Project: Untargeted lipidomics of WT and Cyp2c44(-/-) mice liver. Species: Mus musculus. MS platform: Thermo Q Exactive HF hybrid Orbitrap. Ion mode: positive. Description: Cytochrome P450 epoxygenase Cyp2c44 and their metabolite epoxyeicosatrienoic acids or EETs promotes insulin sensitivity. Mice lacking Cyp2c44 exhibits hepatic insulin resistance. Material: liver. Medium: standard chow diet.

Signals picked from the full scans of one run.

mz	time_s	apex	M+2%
300.272	439	1.2e6	-
605.478	440	9.7e6	-
510.487	440	6.4e6	-
564.439	440	3.8e6	-
926.611	440	2.6e6	-
444.368	440	1.6e6	-
716.547	440	1.0e6	-
868.607	440	9.7e5	-
788.546	441	4.3e6	-
566.418	441	3.8e6	10
463.378	441	3.4e6	-
426.430	441	1.2e6	-
645.434	441	1.2e6	-
506.339	442	7.7e6	-
846.565	442	5.3e6	-
489.312	442	5.1e6	-
584.452	442	3.3e6	-
688.464	442	1.7e6	-
667.535	442	1.1e6	-
580.530	442	9.8e5	-
572.454	442	9.6e5	-
796.513	443	5.0e6	-
834.586	443	3.5e6	-
756.556	443	2.8e6	-
804.556	443	2.3e6	-
567.381	443	1.5e6	-
664.516	443	1.2e6	-
510.451	443	8.4e6	-
528.498	443	4.1e6	-
589.446	443	3.4e6	-
415.335	443	3.2e6	-
889.500	443	2.6e6	-
221.132	443	1.9e6	-
221.139	443	1.4e6	-
441.350	443	1.4e6	-
221.383	443	1.1e6	-
478.401	443	1.0e6	-
435.419	444	6.9e6	-
539.446	444	3.1e6	-
849.510	444	3.0e6	-
